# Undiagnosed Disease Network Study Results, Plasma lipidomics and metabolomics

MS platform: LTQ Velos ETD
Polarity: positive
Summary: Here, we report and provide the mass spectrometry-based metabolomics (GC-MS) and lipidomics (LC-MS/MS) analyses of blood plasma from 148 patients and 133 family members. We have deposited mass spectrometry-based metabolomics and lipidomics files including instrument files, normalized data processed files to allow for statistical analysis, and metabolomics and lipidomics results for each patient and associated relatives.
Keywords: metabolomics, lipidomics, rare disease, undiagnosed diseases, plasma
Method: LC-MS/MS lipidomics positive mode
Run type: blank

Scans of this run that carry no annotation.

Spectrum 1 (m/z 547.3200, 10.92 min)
++++ (over 50%): 529.3986; 530.3249. +++ (20 to 50%): 417.3385; 528.6259. ++ (5 to 20%): 245.0681; 272.9746; 303.0646; 357.1519; 359.2725; 373.1348; 389.2031; 405.2002; 427.3007; 428.3338; 429.3169; 433.1833; 447.3125; 459.1371; 471.3350; 473.3018; 485.4201; 487.1759; 489.2155; 501.3954; 503.2487; 511.3590; 512.3087; 515.2961. + (up to 5%): 285.2288; 305.1808; 323.2030; 328.2190; 347.2766; 399.0626; 435.1803; 457.4484.

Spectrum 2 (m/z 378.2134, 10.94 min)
++++ (over 50%): 360.2754; 361.2982. +++ (20 to 50%): 97.0531; 113.0682; 115.1214; 141.1108; 157.0874; 248.2166; 318.1553; 343.2536. ++ (5 to 20%): 123.1646; 125.0781; 142.0872; 151.1693; 155.0989; 159.1667; 168.9234; 183.1070; 191.1383; 205.1893; 219.1897; 227.1969; 231.1606; 237.1919; 265.2458; 274.1777; 290.3010; 300.3118; 301.2663; 311.3369; 314.2710; 315.3218; 316.2870; 319.2002; 336.1794; 342.3004.

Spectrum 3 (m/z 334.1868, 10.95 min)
++++ (over 50%): 317.1411. +++ (20 to 50%): 101.1248; 169.1585; 171.1840; 299.1814; 316.2926. ++ (5 to 20%): 99.1369; 115.0011; 125.1364; 139.1494; 141.1115; 153.1474; 157.1687; 203.2510; 204.2036; 215.1453; 248.7377; 257.2472; 274.2094; 298.2980; 306.2764. + (up to 5%): 127.1336; 131.1586; 163.1958; 165.1966; 178.8676; 187.1464; 189.1935; 213.2607; 220.1781; 262.3311; 267.1301; 271.2872; 288.0375; 289.1837; 302.0684.

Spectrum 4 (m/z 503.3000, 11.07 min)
++++ (over 50%): 485.3387; 486.3258. +++ (20 to 50%): 443.2868. ++ (5 to 20%): 181.1335; 229.2489; 255.2247; 264.3291; 265.2683; 286.2795; 313.1411; 321.2429; 329.2248; 371.0663; 373.1693; 377.3724; 387.3229; 397.3943; 415.1893; 421.1876; 445.3159; 457.3028; 459.2139; 466.7244; 467.4116; 468.2361; 484.4190; 494.9440. + (up to 5%): 137.1378; 273.0501; 281.2787; 283.3255; 341.2599; 343.2502; 375.2517; 425.4907; 494.2981.

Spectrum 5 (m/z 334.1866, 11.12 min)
++++ (over 50%): 316.3275; 317.2346. +++ (20 to 50%): 97.0239; 113.0926; 115.1485; 157.1281; 169.0038; 171.1666. ++ (5 to 20%): 109.0576; 111.1475; 123.1567; 125.1235; 127.0417; 131.1226; 149.0716; 153.1993; 155.1213; 165.1484; 167.1573; 183.1895; 187.1283; 203.2242; 215.2394; 257.0782; 274.1285; 288.2645; 290.0775; 298.3271; 299.1799; 306.3397; 325.2722. + (up to 5%): 143.0843; 159.0785; 202.2355; 267.2589; 289.2469.

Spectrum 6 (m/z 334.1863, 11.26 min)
++++ (over 50%): 317.1703. +++ (20 to 50%): 97.0865; 101.0499; 113.0615; 169.1373; 171.1338; 215.1379; 299.0075; 316.2304. ++ (5 to 20%): 99.1297; 111.1221; 123.0816; 131.0239; 141.1178; 149.1195; 155.1509; 157.0870; 167.1797; 203.1899; 257.1526; 271.1692; 274.1247; 306.3600. + (up to 5%): 125.0800; 127.1663; 139.1402; 145.1326; 153.0540; 204.2310; 207.1456; 233.1385; 236.2841; 243.2323; 259.3255; 275.2574; 292.2039.

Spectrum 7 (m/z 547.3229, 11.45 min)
++++ (over 50%): 529.4258; 530.4514. +++ (20 to 50%): 417.2733; 528.5554. ++ (5 to 20%): 177.2298; 273.1527; 285.1322; 303.2830; 311.2202; 341.1809; 357.0663; 431.3902; 433.2318; 443.3276; 447.4298; 459.1861; 485.2774; 487.3445; 489.3022; 503.1875; 511.4900; 512.3306; 538.8300. + (up to 5%): 269.2480; 343.2782; 347.3896; 363.3365; 389.2217; 399.2703; 414.7540; 426.2139; 427.2666; 471.5094; 473.4131; 505.2477; 536.5159.

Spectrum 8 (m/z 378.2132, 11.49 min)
++++ (over 50%): 99.1328; 360.3243; 361.2960. +++ (20 to 50%): 111.1388; 113.0447; 115.1383; 123.1510; 141.1403; 155.1868; 157.1103; 248.2397; 318.3080. ++ (5 to 20%): 85.1106; 101.1312; 109.1379; 131.1287; 137.1586; 142.1207; 159.1442; 167.1219; 171.1464; 177.0957; 181.1205; 195.1941; 227.2191; 250.1969; 289.2214; 303.2720; 319.2886; 327.1491; 332.2937; 333.3903; 336.3026; 342.1327; 343.1460; 350.2552.

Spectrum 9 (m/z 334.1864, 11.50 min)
++++ (over 50%): 317.1909. +++ (20 to 50%): 97.1124; 101.0648; 115.1330; 169.0244; 171.1007; 215.2354; 299.2840; 316.2287. ++ (5 to 20%): 99.0852; 113.1430; 123.1241; 131.1279; 141.1219; 148.9984; 157.1552; 167.0855; 204.1985; 218.0005; 243.2097; 257.1971; 259.1570; 274.2686; 276.3203; 289.2988. + (up to 5%): 137.1577; 139.1607; 143.0186; 151.1793; 153.1237; 187.0977; 221.1952; 292.1329; 315.3346; 317.9924; 319.6604.

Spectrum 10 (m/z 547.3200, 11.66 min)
++++ (over 50%): 529.4596; 530.4078. +++ (20 to 50%): 417.2753; 487.3768; 528.6657. ++ (5 to 20%): 269.1559; 283.2738; 319.3586; 331.1301; 343.2613; 361.2460; 374.2716; 389.1948; 403.1892; 405.3053; 428.8165; 443.2903; 459.3497; 470.1915; 485.4231; 489.3456; 501.4313; 503.4144; 511.2816; 512.2982; 539.0153. + (up to 5%): 235.1821; 305.2494; 317.2066; 333.3531; 415.4550; 445.3727; 472.4135; 473.3252; 515.4365; 538.2614.

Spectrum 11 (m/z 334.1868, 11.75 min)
++++ (over 50%): 317.1718. +++ (20 to 50%): 99.1172; 101.1164; 169.1429; 299.2039; 316.3042. ++ (5 to 20%): 109.1214; 111.0676; 115.0742; 123.1357; 124.9607; 131.0173; 139.1609; 141.1305; 149.0324; 153.1120; 157.1092; 167.0537; 171.1260; 187.2282; 204.2299; 215.1910; 270.3095; 271.2721; 274.2061; 292.2236. + (up to 5%): 81.1085; 180.1186; 181.1954; 223.1867; 228.8853; 243.1488; 257.1859; 273.1969; 289.2599; 298.2754.

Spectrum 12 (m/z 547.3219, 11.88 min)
++++ (over 50%): 529.3939; 530.2763. +++ (20 to 50%): 417.2691; 487.3021; 528.5301. ++ (5 to 20%): 305.1920; 311.1976; 355.2063; 374.3073; 401.1456; 431.2108; 433.1241; 447.2919; 459.2728; 471.2460; 473.2368; 489.3790; 503.3968; 511.4547; 512.4109; 538.7289. + (up to 5%): 255.2494; 271.0350; 273.1546; 289.0142; 300.2610; 303.1724; 359.1999; 362.1516; 371.2705; 373.2411; 403.3152; 412.2937; 445.4234; 485.4576; 501.4254.

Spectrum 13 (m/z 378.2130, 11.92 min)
++++ (over 50%): 99.0581; 115.1220; 360.2989; 361.1797. +++ (20 to 50%): 97.0911; 111.0841; 113.0463; 123.0321; 141.0558; 157.0882; 248.1052; 318.1051; 343.2351. ++ (5 to 20%): 85.0927; 121.1644; 125.1588; 127.0403; 137.1312; 142.1868; 159.0444; 169.0566; 171.1446; 195.2086; 231.1390; 264.0940; 278.2846; 290.3012; 295.2971; 304.2404; 315.2104; 319.1517; 325.3576; 327.2484; 333.2682; 334.2543; 342.3194.

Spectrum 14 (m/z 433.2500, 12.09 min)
++++ (over 50%): 415.3217; 416.2589. +++ (20 to 50%): 373.1990. ++ (5 to 20%): 109.0350; 123.0689; 141.1879; 275.2203; 276.9633; 289.2349; 303.1420; 311.3294; 312.3691; 313.3170; 315.1862; 319.0628; 320.8490; 322.9119; 331.3453; 333.0218; 345.1382; 359.2314; 369.3402; 370.2501; 371.2117; 375.2260; 387.2392; 389.2521; 391.1680; 397.2447; 398.2865; 414.4392; 424.1099; 424.7684. + (up to 5%): 127.1056; 211.0386; 293.2187.

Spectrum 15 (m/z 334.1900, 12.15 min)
++++ (over 50%): 316.2280; 317.2579. +++ (20 to 50%): 97.1012; 101.1041; 169.1761; 171.1710; 299.2364. ++ (5 to 20%): 109.1072; 111.1283; 115.1305; 139.0835; 141.0923; 149.0013; 151.1726; 153.1931; 157.1586; 167.1222; 179.1647; 187.0332; 204.1118; 215.1837; 243.1028; 246.3078; 257.1145; 259.2625; 271.2035; 274.2563; 288.2681; 298.2986. + (up to 5%): 125.1674; 126.9988; 159.1443; 195.2003; 202.2213; 291.3326; 292.2889.

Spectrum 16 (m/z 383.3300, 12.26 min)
++++ (over 50%): 365.2408. +++ (20 to 50%): 295.1088; 323.1707. ++ (5 to 20%): 123.0235; 137.0637; 157.1015; 165.0935; 179.1950; 209.0971; 211.0984; 223.0775; 225.1275; 237.0990; 239.1750; 247.2122; 251.1463; 253.0835; 267.0723; 309.1580; 325.1808; 337.3061; 341.2544; 347.1684; 366.0688. + (up to 5%): 121.1404; 149.1666; 181.1303; 183.1186; 193.1186; 195.1617; 197.1135; 265.2121; 269.1848; 271.2215; 281.1681; 339.2758.

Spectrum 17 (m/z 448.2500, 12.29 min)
++++ (over 50%): 431.1715. +++ (20 to 50%): 168.9982; 318.1748; 403.1719; 413.1704; 430.3213. ++ (5 to 20%): 96.9937; 99.0687; 100.9819; 109.1309; 111.1119; 112.9965; 114.9873; 123.0077; 125.0547; 137.0179; 141.0205; 155.0847; 157.1212; 187.0692; 204.1319; 243.1060; 290.1057; 301.1991; 327.0602; 371.1790; 373.2333; 381.2878; 385.2918; 388.2773; 390.1929; 402.3133; 412.0982; 429.3438; 432.1100; 439.9162.

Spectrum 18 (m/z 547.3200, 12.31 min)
++++ (over 50%): 529.4495; 530.3709. +++ (20 to 50%): 487.3547; 489.3715; 528.6194. ++ (5 to 20%): 361.2888; 373.2037; 417.3709; 426.2933; 431.1076; 447.2887; 459.3182; 484.3814; 485.4928; 486.6748; 501.4371; 503.3910; 511.4097; 512.3355; 538.2520. + (up to 5%): 123.0754; 305.2674; 311.2808; 327.4029; 359.2881; 377.3231; 393.2870; 401.3112; 427.3592; 433.3329; 443.4059; 449.1532; 470.7413; 471.4977; 473.3679; 519.6977.

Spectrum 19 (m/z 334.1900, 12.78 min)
++++ (over 50%): 317.1676. +++ (20 to 50%): 97.1098; 101.0827; 115.1268; 169.0856; 316.2808. ++ (5 to 20%): 95.1129; 109.1436; 111.0839; 113.0283; 125.1092; 131.1012; 139.1769; 141.1376; 145.1742; 149.1415; 153.1715; 155.0874; 156.9868; 167.1149; 171.0651; 187.2294; 203.1914; 204.1811; 215.2186; 274.2399; 299.1611. + (up to 5%): 81.1037; 127.1601; 185.0334; 225.1563; 229.2354; 257.1994; 276.2068; 289.1892; 315.3433.

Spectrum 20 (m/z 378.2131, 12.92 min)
++++ (over 50%): 99.0293; 157.0769; 360.3368; 361.2218. +++ (20 to 50%): 97.1240; 111.1354; 113.1477; 115.1317; 123.1361; 141.0766; 248.1459; 318.2681. ++ (5 to 20%): 101.1385; 109.1478; 131.0675; 137.1743; 139.0958; 155.1209; 159.0751; 171.1736; 177.2212; 192.1206; 195.1941; 215.1054; 220.0935; 227.0705; 231.2194; 247.2777; 285.1254; 314.2686; 316.1784; 320.2228; 321.2986; 327.2698; 334.2666; 343.2084.

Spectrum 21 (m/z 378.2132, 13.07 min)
++++ (over 50%): 99.1101; 360.2846; 361.1674. +++ (20 to 50%): 97.0588; 101.0893; 113.0768; 115.0474; 141.1157; 157.1591; 318.0629; 343.1603; 359.3383. ++ (5 to 20%): 85.0128; 123.0619; 125.0255; 137.1125; 139.1855; 142.1559; 159.1109; 171.1516; 195.0886; 203.0787; 231.1163; 248.1729; 286.9316; 290.0012; 315.2308; 316.2054; 319.1884; 327.2419; 332.2436; 333.3020; 334.3393; 336.2741; 342.0919; 361.9911.

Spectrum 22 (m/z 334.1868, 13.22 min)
++++ (over 50%): 317.1711. +++ (20 to 50%): 97.1221; 99.1033; 149.1105; 169.1458; 171.1952; 299.1805; 316.2764. ++ (5 to 20%): 95.1298; 109.1227; 111.1091; 113.0677; 115.1393; 123.1020; 125.1696; 139.0583; 157.2055; 167.1852; 181.2084; 185.1972; 193.1686; 204.1868; 215.1862; 257.1862; 267.3262; 271.2652; 274.1974; 306.2875; 315.3574. + (up to 5%): 131.0234; 151.1638; 155.1393; 211.1441; 243.2214; 276.3314; 317.9586.

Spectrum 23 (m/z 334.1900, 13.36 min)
++++ (over 50%): 317.2457. +++ (20 to 50%): 97.1356; 101.0267; 123.1390; 169.0930; 171.1021; 215.2005; 299.2047; 316.2087. ++ (5 to 20%): 95.1018; 113.0483; 115.1388; 125.1474; 131.0058; 141.1251; 149.0665; 153.1167; 155.1107; 157.1815; 167.1311; 203.1434; 257.2255; 259.1586; 274.3441; 289.2924. + (up to 5%): 93.1306; 127.1257; 136.0138; 137.1227; 183.1686; 204.1290; 239.0845; 247.2824; 267.1981; 271.3002; 283.2462.

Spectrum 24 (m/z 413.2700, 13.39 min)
++++ (over 50%): 301.1255. +++ (20 to 50%): 313.1345; 395.1196. ++ (5 to 20%): 283.0790; 325.2277; 353.1794; 396.1912. + (up to 5%): 123.0417; 137.0950; 171.0421; 189.0106; 209.1141; 211.2047; 213.0536; 223.1045; 225.1573; 239.0760; 253.1134; 255.2025; 265.2379; 267.1944; 269.2245; 281.1439; 299.0937; 309.1418; 311.3290; 339.1249; 352.3801; 355.1352; 367.2356; 377.2439.

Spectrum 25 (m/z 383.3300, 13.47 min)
++++ (over 50%): 365.2846. +++ (20 to 50%): 253.1929; 323.2249. ++ (5 to 20%): 123.1173; 137.0865; 157.1825; 163.1570; 211.0967; 213.2499; 223.1041; 225.1728; 239.2807; 247.2331; 251.1704; 267.2716; 271.0352; 295.2560; 309.1089; 325.2284; 337.2643; 347.2578. + (up to 5%): 177.1873; 179.0868; 181.1053; 193.2212; 195.1674; 197.0798; 209.0887; 237.1559; 265.1637; 269.2719; 283.2524; 311.2115; 339.3090; 355.3367; 366.2614.

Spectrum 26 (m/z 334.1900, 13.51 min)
++++ (over 50%): 316.2615; 317.2422. +++ (20 to 50%): 97.1180; 99.0645; 101.1362; 113.1092; 115.1352; 169.1769; 171.1400. ++ (5 to 20%): 109.1144; 111.1406; 121.1431; 123.1383; 125.1223; 127.0874; 131.1278; 141.1518; 149.1208; 152.9996; 157.0456; 166.9971; 176.1789; 182.8628; 199.1389; 215.2058; 257.2400; 259.1841; 267.3297; 274.1820; 276.0964; 288.2610; 290.3136; 292.3141; 299.2316; 315.3763. + (up to 5%): 151.1269.

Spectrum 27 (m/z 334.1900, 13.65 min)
++++ (over 50%): 316.2574; 317.1771. +++ (20 to 50%): 97.1246; 99.0795; 101.0863; 113.0512; 149.1048; 157.0720; 215.1840; 299.1873. ++ (5 to 20%): 85.0653; 111.0828; 115.0787; 123.1190; 125.1493; 127.1581; 131.0954; 141.1623; 165.0621; 167.0545; 169.1303; 171.0897; 183.1310; 186.8917; 203.2206; 204.2511; 241.2074; 242.9195; 257.2259; 267.1478; 271.2192; 274.2213; 276.3464; 278.2049; 288.2380; 290.1964.

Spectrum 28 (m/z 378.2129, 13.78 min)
++++ (over 50%): 99.0282; 360.2675; 361.1650. +++ (20 to 50%): 97.1263; 113.1034; 115.0445; 123.0834; 141.0410; 157.0535; 248.1555; 318.2125; 342.9677; 359.3366. ++ (5 to 20%): 95.0848; 109.0416; 111.1525; 117.0852; 127.0356; 131.0179; 142.1475; 159.0677; 171.1142; 195.0887; 196.1645; 230.1548; 247.1111; 271.3203; 278.1232; 289.2682; 301.2801; 304.2890; 315.3051; 320.2570; 333.3721; 334.1721; 369.7261.

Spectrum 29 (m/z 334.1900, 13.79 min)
++++ (over 50%): 316.1562; 317.1160. +++ (20 to 50%): 115.0847; 149.1352; 169.1205; 171.1348; 215.2073; 299.0860. ++ (5 to 20%): 97.0803; 99.1285; 109.1299; 111.1444; 113.1145; 123.1415; 131.0905; 137.1682; 141.0644; 151.1638; 153.1107; 157.0905; 167.1505; 183.1553; 203.2051; 229.1287; 271.1661; 274.0979; 276.1855; 292.1368; 298.0919; 306.3251. + (up to 5%): 81.0060; 127.1048; 154.9769; 211.1606; 228.1624; 289.1253.

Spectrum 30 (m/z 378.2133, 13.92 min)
++++ (over 50%): 99.0891; 360.3171; 361.2917. +++ (20 to 50%): 97.0719; 101.1222; 111.1401; 113.1550; 115.1077; 123.1070; 157.0376; 318.1003; 343.2137. ++ (5 to 20%): 125.0751; 127.1279; 131.1577; 132.1266; 135.1303; 137.1028; 139.0659; 141.0949; 155.1505; 159.2014; 179.2036; 195.1724; 216.1691; 231.1805; 248.2004; 272.2111; 289.3397; 290.2097; 320.2110; 327.2654; 334.2735; 342.2002; 350.3339; 357.4289.

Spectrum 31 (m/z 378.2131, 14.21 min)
++++ (over 50%): 99.1210; 157.0921; 360.2529; 361.2754. +++ (20 to 50%): 97.1189; 101.0638; 113.1286; 115.1452; 123.1121; 141.0811; 248.1578; 318.2434; 343.1660; 359.3116; 378.2152. ++ (5 to 20%): 85.0642; 111.0882; 125.1259; 131.0843; 137.1360; 143.1319; 155.0980; 159.2005; 171.1226; 185.0724; 196.1543; 231.1727; 266.2729; 290.2788; 293.1577; 301.1570; 315.1257; 320.2022; 334.3546; 342.3311; 350.3070.

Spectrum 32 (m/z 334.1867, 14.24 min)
++++ (over 50%): 316.2383; 317.2641. +++ (20 to 50%): 98.9969; 109.0369; 111.1095; 113.0595; 115.1220; 149.0370; 157.1194; 167.1828; 169.1315; 171.1468; 215.1536; 274.2375; 299.1992. ++ (5 to 20%): 123.1530; 127.0745; 131.1516; 136.1354; 141.1434; 151.1350; 164.2003; 165.1796; 185.1695; 187.1607; 203.2180; 204.1358; 208.8715; 245.2740; 251.1923; 257.1482; 258.2269; 267.2306; 271.2937; 275.2233; 290.3009.

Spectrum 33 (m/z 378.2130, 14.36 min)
++++ (over 50%): 360.2624; 361.2584. +++ (20 to 50%): 97.0577; 99.0434; 101.1258; 111.0624; 113.0694; 115.0919; 123.0635; 157.0974; 159.1834; 318.1117; 343.2168; 378.2166. ++ (5 to 20%): 85.1169; 125.1239; 131.1147; 139.0858; 141.0622; 142.1072; 155.1364; 169.0312; 177.1360; 187.0503; 195.1864; 231.2146; 248.1855; 271.9135; 290.2156; 293.2739; 301.3161; 311.1567; 315.2400; 332.3273; 336.2753; 369.6606.

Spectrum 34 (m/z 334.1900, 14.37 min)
++++ (over 50%): 317.1825. +++ (20 to 50%): 316.1912. ++ (5 to 20%): 99.1374; 113.1439; 115.0714; 141.1268; 149.1331; 157.0934; 167.1714; 169.1280; 171.1304; 183.1959; 215.2103; 243.0652; 271.0671; 288.2252; 289.2378; 298.0261; 299.1199. + (up to 5%): 125.1215; 131.1313; 137.1391; 138.1750; 139.1088; 143.1035; 151.1797; 153.0688; 185.2003; 187.1123; 192.2405; 208.2261; 229.1369; 257.2112; 260.1093; 267.1855; 274.1237.

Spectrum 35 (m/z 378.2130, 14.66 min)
++++ (over 50%): 99.0563; 360.3205; 361.2397. +++ (20 to 50%): 97.1023; 101.0175; 111.1444; 113.0065; 115.1293; 157.0223; 248.1992; 318.2059; 359.3757. ++ (5 to 20%): 109.1462; 123.1406; 131.1641; 137.1721; 139.1208; 141.1352; 153.1591; 155.1967; 159.0950; 171.1768; 195.1900; 196.2075; 243.2098; 274.2394; 287.3178; 300.1698; 301.3309; 315.1330; 319.3567; 327.1308; 332.2221; 342.1260; 343.1945; 350.2943.

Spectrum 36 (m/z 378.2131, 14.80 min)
++++ (over 50%): 360.2400; 361.2603. +++ (20 to 50%): 95.1222; 97.1214; 115.0899; 123.0876; 141.1405; 157.1627; 248.1693; 318.1940; 343.2503; 359.2569. ++ (5 to 20%): 83.0841; 125.1289; 129.0345; 131.0721; 133.0567; 137.1282; 142.1051; 153.1875; 195.1329; 203.1705; 231.1894; 266.2306; 273.2637; 278.2556; 290.2408; 311.2347; 316.2649; 319.2550; 327.3180; 332.3841; 341.3992; 342.2540; 350.2657; 369.4243.

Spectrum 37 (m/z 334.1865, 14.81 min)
++++ (over 50%): 316.2740; 317.2082. +++ (20 to 50%): 101.0742; 169.1100; 171.1503; 215.2069. ++ (5 to 20%): 109.1362; 111.0259; 113.0600; 123.1286; 131.1028; 137.0002; 141.1618; 149.0950; 151.0921; 153.1725; 155.1232; 157.1038; 165.1725; 167.1194; 208.1549; 213.1002; 243.1637; 258.2651; 274.2319; 276.2460; 288.2030; 290.2155; 299.2076; 306.0832. + (up to 5%): 159.1896; 168.0649; 199.1951; 257.1501; 259.2642; 317.8449.

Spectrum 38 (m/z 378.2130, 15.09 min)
++++ (over 50%): 360.2814; 361.2610. +++ (20 to 50%): 97.0262; 99.1126; 111.0658; 113.1107; 115.1537; 123.1317; 157.1753; 248.0919; 318.1125. ++ (5 to 20%): 95.0581; 98.0617; 101.1004; 109.0037; 121.1392; 127.1679; 141.0467; 142.1428; 155.0853; 159.1121; 171.1003; 195.2259; 231.1489; 255.2754; 264.1670; 273.1772; 280.0413; 289.3319; 301.0000; 302.1526; 315.2395; 319.3286; 320.2244; 342.2889; 343.2239.

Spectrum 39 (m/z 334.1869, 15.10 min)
++++ (over 50%): 316.2521; 317.1771. +++ (20 to 50%): 97.0486; 101.1234; 115.0413; 169.1377; 171.1864. ++ (5 to 20%): 99.1363; 109.0785; 111.1281; 113.1274; 123.1442; 141.1627; 149.0959; 151.1808; 153.1548; 155.1130; 157.1146; 167.0658; 199.1258; 204.1900; 215.1847; 227.1396; 257.2760; 274.2705; 291.7758; 298.1685; 299.0973; 306.2818. + (up to 5%): 127.1547; 137.1194; 152.1041; 183.1081; 271.1540; 289.1872; 325.2097.

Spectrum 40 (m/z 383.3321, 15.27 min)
++++ (over 50%): 365.2545. +++ (20 to 50%): 253.0864; 323.1410. ++ (5 to 20%): 123.0822; 135.0415; 137.1202; 157.1319; 163.1726; 177.1547; 179.1147; 181.0376; 193.0723; 197.1626; 223.1912; 225.1131; 237.1740; 239.2081; 247.2516; 251.1324; 295.2427; 309.1980; 325.2027; 337.2857; 347.2042; 366.2561. + (up to 5%): 107.1281; 151.1499; 165.0799; 195.1220; 209.0291; 211.1367; 257.1934; 265.1760; 269.1906; 283.2258; 285.2631.
